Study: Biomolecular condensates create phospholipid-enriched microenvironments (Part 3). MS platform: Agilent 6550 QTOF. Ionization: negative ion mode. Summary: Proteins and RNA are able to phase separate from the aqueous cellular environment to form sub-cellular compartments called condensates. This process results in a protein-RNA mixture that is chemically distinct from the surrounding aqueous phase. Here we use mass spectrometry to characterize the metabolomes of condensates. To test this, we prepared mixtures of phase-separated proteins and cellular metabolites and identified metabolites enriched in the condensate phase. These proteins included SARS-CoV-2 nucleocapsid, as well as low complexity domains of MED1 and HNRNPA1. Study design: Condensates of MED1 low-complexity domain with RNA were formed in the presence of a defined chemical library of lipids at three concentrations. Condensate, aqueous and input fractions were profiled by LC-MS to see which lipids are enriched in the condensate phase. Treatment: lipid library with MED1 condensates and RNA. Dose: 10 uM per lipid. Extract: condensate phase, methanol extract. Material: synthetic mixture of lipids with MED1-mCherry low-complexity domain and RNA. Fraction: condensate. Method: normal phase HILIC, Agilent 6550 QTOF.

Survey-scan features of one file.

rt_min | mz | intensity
1.59 | 214.969 | 3.6e4
1.59 | 324.060 | 3.0e4
1.59 | 207.139 | 3.0e4
1.59 | 406.302 | 3.0e4
1.59 | 390.239 | 2.4e4
1.59 | 286.996 | 2.4e4
1.59 | 239.129 | 2.2e4
1.59 | 421.156 | 2.2e4
1.59 | 402.277 | 2.1e4
1.59 | 243.087 | 2.1e4
1.59 | 393.277 | 1.9e4
1.59 | 289.170 | 1.9e4
1.59 | 346.007 | 1.7e4
1.59 | 138.021 | 1.5e4
1.59 | 556.288 | 1.4e4
1.59 | 519.251 | 1.4e4
1.59 | 402.907 | 1.3e4
1.59 | 273.131 | 1.2e4
1.59 | 341.162 | 1.2e4
1.59 | 365.246 | 1.2e4
1.59 | 289.008 | 1.2e4
1.59 | 255.087 | 1.2e4
1.59 | 437.014 | 1.1e4
1.59 | 386.283 | 1.0e4
1.59 | 457.020 | 1.0e4
1.59 | 627.028 | 9.3e3
1.60 | 420.287 | 4.0e4
1.60 | 363.998 | 3.1e4
1.60 | 329.037 | 3.0e4
1.60 | 399.952 | 2.4e4
1.60 | 334.006 | 1.9e4
1.60 | 621.128 | 1.8e4
1.60 | 213.077 | 1.8e4
1.60 | 429.003 | 1.8e4
1.60 | 283.011 | 1.6e4
1.60 | 347.010 | 1.6e4
1.60 | 455.016 | 1.4e4
1.60 | 368.117 | 1.3e4
1.60 | 393.015 | 1.3e4
1.60 | 386.947 | 1.2e4
1.60 | 571.256 | 1.2e4
1.60 | 349.011 | 1.2e4
1.60 | 431.015 | 1.1e4
1.60 | 659.052 | 1.1e4
1.60 | 413.009 | 1.0e4
1.60 | 357.009 | 9.0e3
1.60 | 407.014 | 8.8e3
1.62 | 309.103 | 3.9e4
1.62 | 919.227 | 2.9e4
1.62 | 658.063 | 2.4e4
1.62 | 384.949 | 1.9e4
1.62 | 557.238 | 1.9e4
1.62 | 328.170 | 1.7e4
1.62 | 619.276 | 1.4e4
1.62 | 552.027 | 1.2e4
1.62 | 328.023 | 9.1e3
1.64 | 305.063 | 4.0e4
1.64 | 627.137 | 4.0e4
1.64 | 407.228 | 3.4e4
1.64 | 381.012 | 1.9e4
1.64 | 386.160 | 1.8e4
1.64 | 414.016 | 1.7e4
1.64 | 456.022 | 1.5e4
1.64 | 324.183 | 1.5e4
1.64 | 225.043 | 1.4e4
1.64 | 408.026 | 1.3e4
1.64 | 383.014 | 1.2e4
1.64 | 184.960 | 1.1e4
1.65 | 273.034 | 3.2e4
1.65 | 454.020 | 2.0e4
1.65 | 308.186 | 1.7e4
1.65 | 941.208 | 1.4e4
1.65 | 547.026 | 1.4e4
1.65 | 170.944 | 1.1e4
1.65 | 395.012 | 1.0e4
1.65 | 206.015 | 1.0e4
1.67 | 335.044 | 3.2e4
1.67 | 473.026 | 2.9e4
1.67 | 225.007 | 2.5e4
1.67 | 119.947 | 2.4e4
1.67 | 577.032 | 2.1e4
1.67 | 474.025 | 2.0e4
1.67 | 239.021 | 1.8e4
1.67 | 116.929 | 1.7e4
1.67 | 181.017 | 1.5e4
1.67 | 409.003 | 1.4e4
1.67 | 421.023 | 1.3e4
1.67 | 955.973 | 1.3e4
1.69 | 436.281 | 3.2e4
1.69 | 300.014 | 2.9e4
1.74 | 339.928 | 4.1e4
1.74 | 289.274 | 3.3e4
1.74 | 215.067 | 2.5e4
1.75 | 235.954 | 3.9e4
1.75 | 335.229 | 2.7e4
1.80 | 305.099 | 3.3e4
1.82 | 336.899 | 4.1e4
1.82 | 311.912 | 3.3e4
1.84 | 194.906 | 3.3e4
1.84 | 289.267 | 2.8e4
